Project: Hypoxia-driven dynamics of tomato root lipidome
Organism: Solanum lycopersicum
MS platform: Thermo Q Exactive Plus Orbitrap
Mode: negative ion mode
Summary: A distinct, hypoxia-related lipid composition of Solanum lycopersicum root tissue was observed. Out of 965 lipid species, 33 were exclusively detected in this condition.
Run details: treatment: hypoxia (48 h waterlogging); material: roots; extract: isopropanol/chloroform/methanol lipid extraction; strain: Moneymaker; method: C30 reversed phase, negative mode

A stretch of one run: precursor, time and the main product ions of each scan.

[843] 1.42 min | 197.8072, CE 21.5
	m/z:197.8072; ab:10000
	m/z:154.8945; ab:3410
	m/z:162.8386; ab:2535
	m/z:117.9271; ab:2100
	m/z:153.0912; ab:1712
	m/z:160.8413; ab:1265
	m/z:153.9952; ab:1233

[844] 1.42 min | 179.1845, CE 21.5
	m/z:179.1068; ab:10000
	m/z:179.1396; ab:75
	m/z:179.0741; ab:66

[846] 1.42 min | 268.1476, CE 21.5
	m/z:211.0924; ab:10000
	m/z:59.0123; ab:6778
	m/z:210.0886; ab:3504
	m/z:224.1728; ab:3277
	m/z:240.1686; ab:1589
	m/z:226.1525; ab:1451
	m/z:250.1526; ab:1030
	m/z:60.0156; ab:1007
	m/z:199.8826; ab:660

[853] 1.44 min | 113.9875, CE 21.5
	m/z:68.9942; ab:10000
	m/z:69.9976; ab:8170
	m/z:97.9298; ab:4317
	m/z:70.9003; ab:1829
	m/z:113.9876; ab:1594

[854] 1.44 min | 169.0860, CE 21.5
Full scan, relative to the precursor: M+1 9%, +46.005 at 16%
	m/z:125.0958; ab:10000
	m/z:169.0859; ab:3130
	m/z:134.8936; ab:690
	m/z:71.0487; ab:518
	m/z:125.0593; ab:428

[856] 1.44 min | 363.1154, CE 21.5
	m/z:96.9586; ab:10000
	m/z:265.1472; ab:2247
	m/z:178.8954; ab:1066
	m/z:344.8643; ab:538
	m/z:202.9288; ab:499

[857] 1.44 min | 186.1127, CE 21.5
	m/z:186.1125; ab:10000
	m/z:125.0958; ab:8086
	m/z:142.0944; ab:677
	m/z:158.8917; ab:536
	m/z:142.8972; ab:385
	m/z:141.1270; ab:335

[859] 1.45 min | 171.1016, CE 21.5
	m/z:171.1017; ab:10000
	m/z:127.0752; ab:6011
	m/z:127.1114; ab:2330
	m/z:109.0645; ab:926
	m/z:59.0122; ab:597
	m/z:115.9193; ab:593
	m/z:153.0902; ab:429

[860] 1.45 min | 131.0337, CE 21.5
	m/z:113.9249; ab:10000
	m/z:99.9243; ab:4946
	m/z:87.0435; ab:3315
	m/z:85.0642; ab:1743
	m/z:131.0336; ab:1188
	m/z:98.9375; ab:918
	m/z:89.0543; ab:594

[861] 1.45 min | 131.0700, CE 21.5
	m/z:113.9248; ab:10000
	m/z:99.9243; ab:5903
	m/z:131.0700; ab:3440
	m/z:87.0436; ab:3000
	m/z:70.9396; ab:1918
	m/z:85.0645; ab:1652
	m/z:70.9438; ab:998
	m/z:83.0971; ab:451

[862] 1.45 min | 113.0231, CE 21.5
	m/z:68.9942; ab:10000

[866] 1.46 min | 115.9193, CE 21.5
	m/z:115.9193; ab:10000
	m/z:99.9243; ab:1101

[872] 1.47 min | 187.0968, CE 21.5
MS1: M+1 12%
	m/z:187.0968; ab:10000
	m/z:125.0958; ab:4614
	m/z:159.8929; ab:396
	m/z:141.1276; ab:350
	m/z:158.8920; ab:268
	m/z:126.0995; ab:260
	m/z:143.8977; ab:260
	m/z:59.0122; ab:258
	m/z:169.0862; ab:243
	m/z:99.9244; ab:217
	m/z:113.9251; ab:194

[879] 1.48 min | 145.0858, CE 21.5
	m/z:115.9193; ab:10000
	m/z:100.9321; ab:7051
	m/z:116.9194; ab:1235
	m/z:101.9323; ab:794
	m/z:99.9243; ab:775
	m/z:116.9273; ab:528

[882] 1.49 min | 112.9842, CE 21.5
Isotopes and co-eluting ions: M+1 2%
	m/z:68.9942; ab:10000
	m/z:112.9842; ab:1000

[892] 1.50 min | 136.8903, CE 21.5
	m/z:136.8904; ab:10000
	m/z:93.0330; ab:754
	m/z:122.9540; ab:93
	m/z:60.9999; ab:84

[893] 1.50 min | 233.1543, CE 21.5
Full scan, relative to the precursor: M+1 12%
	m/z:233.1542; ab:10000
	m/z:69.0968; ab:2010
	m/z:129.0180; ab:262
	m/z:83.0487; ab:168
	m/z:99.0072; ab:153
	m/z:111.0073; ab:146
	m/z:115.0021; ab:105
	m/z:59.0486; ab:102
	m/z:130.9072; ab:91
	m/z:188.9418; ab:89
	m/z:159.0648; ab:88
	m/z:145.0132; ab:86
	m/z:57.0329; ab:84

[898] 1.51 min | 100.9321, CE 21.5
	m/z:100.9321; ab:10000
	m/z:99.9243; ab:2783
	m/z:100.9246; ab:2571
	m/z:100.9022; ab:69
	m/z:100.9652; ab:60
	m/z:101.0594; ab:54

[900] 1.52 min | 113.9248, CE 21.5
	m/z:113.9248; ab:10000
	m/z:68.9942; ab:1824
	m/z:69.9975; ab:1499
	m/z:97.9298; ab:1172

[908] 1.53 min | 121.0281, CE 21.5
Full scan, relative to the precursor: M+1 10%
	m/z:121.0281; ab:10000
	m/z:69.9816; ab:708
	m/z:69.9772; ab:591
	m/z:94.0283; ab:434
	m/z:69.9845; ab:129
	m/z:100.9248; ab:115
	m/z:51.0689; ab:110

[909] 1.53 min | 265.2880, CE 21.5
	m/z:96.9583; ab:10000
	m/z:69.9079; ab:5811

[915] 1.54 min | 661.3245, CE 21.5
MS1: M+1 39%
	m/z:265.1477; ab:10000
	m/z:266.1512; ab:980

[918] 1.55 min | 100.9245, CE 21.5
	m/z:100.9321; ab:10000
	m/z:99.9243; ab:3154
	m/z:100.9246; ab:2864
	m/z:100.9641; ab:69
	m/z:100.8970; ab:65
	m/z:100.9029; ab:59
	m/z:101.0230; ab:58

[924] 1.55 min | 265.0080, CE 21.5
	m/z:96.9583; ab:10000

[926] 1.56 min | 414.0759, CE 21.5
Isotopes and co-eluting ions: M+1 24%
	m/z:265.1478; ab:10000
	m/z:266.1510; ab:762
	m/z:257.0485; ab:689
	m/z:370.0858; ab:589

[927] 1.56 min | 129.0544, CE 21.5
	m/z:99.9243; ab:10000
	m/z:85.0280; ab:6152
	m/z:129.0544; ab:5918
	m/z:57.0331; ab:2927
	m/z:84.9374; ab:2307

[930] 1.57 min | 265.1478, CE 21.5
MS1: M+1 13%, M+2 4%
	m/z:265.1477; ab:10000
	m/z:96.9581; ab:114

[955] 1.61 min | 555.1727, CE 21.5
	m/z:158.9743; ab:10000
	m/z:115.9193; ab:3020
	m/z:100.9321; ab:1281
	m/z:159.9747; ab:771

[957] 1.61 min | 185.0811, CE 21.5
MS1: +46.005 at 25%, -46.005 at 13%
	m/z:185.0810; ab:10000
	m/z:141.0908; ab:9565
	m/z:156.8935; ab:3376
	m/z:140.8985; ab:2700
	m/z:125.0956; ab:1465
	m/z:99.9241; ab:751
	m/z:138.8895; ab:634
	m/z:167.0701; ab:627
	m/z:116.9272; ab:571
	m/z:119.8522; ab:571
	m/z:123.0801; ab:552
	m/z:139.9967; ab:469
	m/z:51.0475; ab:427

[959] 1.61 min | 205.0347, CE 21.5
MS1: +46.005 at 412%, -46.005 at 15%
	m/z:160.8913; ab:10000
	m/z:162.8916; ab:4673
	m/z:161.8928; ab:3264
	m/z:129.0180; ab:3113
	m/z:158.9504; ab:2096
	m/z:99.0071; ab:2032
	m/z:75.0073; ab:1744
	m/z:161.0604; ab:1250
	m/z:72.9917; ab:1220
	m/z:111.0074; ab:1174
	m/z:85.0279; ab:1035
	m/z:74.9248; ab:809
	m/z:134.8400; ab:806
